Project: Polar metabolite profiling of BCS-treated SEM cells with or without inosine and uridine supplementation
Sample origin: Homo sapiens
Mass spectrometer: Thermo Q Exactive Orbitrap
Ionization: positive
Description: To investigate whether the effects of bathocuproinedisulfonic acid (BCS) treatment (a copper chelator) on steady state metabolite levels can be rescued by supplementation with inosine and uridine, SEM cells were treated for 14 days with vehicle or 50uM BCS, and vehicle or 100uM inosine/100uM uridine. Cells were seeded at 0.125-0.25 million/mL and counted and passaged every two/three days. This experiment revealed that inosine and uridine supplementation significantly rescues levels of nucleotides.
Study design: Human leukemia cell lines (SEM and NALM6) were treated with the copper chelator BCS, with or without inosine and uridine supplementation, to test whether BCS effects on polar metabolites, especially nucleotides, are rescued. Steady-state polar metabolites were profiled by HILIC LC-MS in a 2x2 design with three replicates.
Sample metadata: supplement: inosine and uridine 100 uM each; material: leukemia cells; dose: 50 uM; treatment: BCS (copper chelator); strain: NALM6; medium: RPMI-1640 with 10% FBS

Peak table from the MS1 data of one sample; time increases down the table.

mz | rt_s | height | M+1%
659.901 | 825 | 7.8e4 | -
401.032 | 825 | 6.6e4 | -
191.164 | 825 | 4.9e4 | -
366.066 | 826 | 6.1e5 | 16
712.361 | 826 | 9.7e4 | -
175.103 | 826 | 7.0e4 | -
393.003 | 826 | 6.9e4 | -
270.148 | 827 | 2.2e5 | -
349.040 | 827 | 2.0e5 | -
560.109 | 827 | 8.6e4 | -
175.110 | 829 | 6.9e5 | -
175.107 | 829 | 2.9e5 | -
175.091 | 829 | 1.1e5 | -
659.747 | 829 | 6.0e4 | -
113.071 | 829 | 5.0e4 | -
328.109 | 829 | 4.9e4 | -
779.700 | 830 | 8.4e4 | -
384.295 | 830 | 6.6e4 | -
367.093 | 830 | 6.0e4 | -
155.010 | 830 | 5.6e4 | -
294.115 | 830 | 5.6e4 | -
529.972 | 830 | 5.1e4 | -
172.116 | 830 | 5.1e4 | -
449.337 | 831 | 1.1e5 | -
396.076 | 831 | 6.8e4 | -
192.138 | 831 | 4.9e4 | -
175.105 | 832 | 1.9e5 | -
428.036 | 832 | 1.2e5 | -
621.820 | 832 | 9.6e4 | -
147.055 | 832 | 6.2e4 | -
169.134 | 832 | 5.8e4 | -
331.029 | 832 | 5.7e4 | -
129.138 | 833 | 6.6e5 | -
175.055 | 833 | 5.6e5 | -
618.197 | 833 | 1.2e5 | -
710.649 | 833 | 1.0e5 | -
241.154 | 833 | 5.6e4 | -
175.179 | 834 | 6.1e5 | 8
828.590 | 834 | 1.5e5 | -
618.073 | 834 | 1.3e5 | -
705.938 | 834 | 9.2e4 | -
712.007 | 834 | 6.0e4 | -
200.128 | 834 | 5.0e4 | -
188.176 | 836 | 3.2e5 | -
712.077 | 836 | 1.7e5 | -
73.063 | 836 | 1.7e5 | -
714.893 | 836 | 8.6e4 | -
752.514 | 836 | 7.3e4 | -
185.060 | 836 | 7.1e4 | -
659.825 | 836 | 6.6e4 | -
710.935 | 836 | 6.4e4 | -
432.279 | 836 | 5.6e4 | -
291.252 | 836 | 4.9e4 | -
175.058 | 837 | 7.4e5 | 6
175.129 | 837 | 5.6e5 | -
386.206 | 837 | 2.9e5 | -
213.075 | 837 | 1.6e5 | -
238.115 | 837 | 1.4e5 | -
827.757 | 837 | 8.5e4 | -
185.194 | 837 | 7.2e4 | -
663.454 | 837 | 5.9e4 | -
147.168 | 838 | 2.6e5 | -
167.104 | 838 | 1.5e5 | -
185.120 | 838 | 9.7e4 | -
84.081 | 838 | 5.5e4 | -
339.032 | 838 | 5.4e4 | -
70.065 | 839 | 1.0e6 | 4
219.083 | 839 | 5.3e5 | -
371.212 | 839 | 3.3e5 | -
157.108 | 839 | 2.6e5 | -
219.109 | 839 | 2.1e5 | -
355.154 | 839 | 1.5e5 | -
317.050 | 839 | 1.5e5 | -
993.506 | 839 | 1.3e5 | -
393.194 | 839 | 1.2e5 | -
187.131 | 839 | 8.5e4 | -
381.220 | 839 | 6.7e4 | -
184.130 | 840 | 3.4e5 | -
218.186 | 840 | 3.1e5 | -
349.230 | 840 | 2.5e5 | -
119.085 | 840 | 2.4e5 | -
74.023 | 840 | 1.8e5 | -
160.181 | 840 | 1.8e5 | -
157.170 | 840 | 1.7e5 | -
203.223 | 840 | 1.1e5 | -
235.057 | 840 | 1.1e5 | -
131.129 | 840 | 1.0e5 | -
163.133 | 840 | 8.2e4 | -
993.306 | 840 | 7.3e4 | -
359.238 | 840 | 6.7e4 | -
229.091 | 840 | 6.5e4 | -
259.075 | 840 | 6.4e4 | -
529.974 | 840 | 6.2e4 | -
114.102 | 840 | 5.4e4 | -
188.128 | 840 | 5.1e4 | -
175.111 | 841 | 1.1e6 | -
129.139 | 841 | 9.2e5 | -
175.133 | 841 | 2.1e5 | -
87.079 | 841 | 1.5e5 | -
118.089 | 841 | 1.3e5 | -
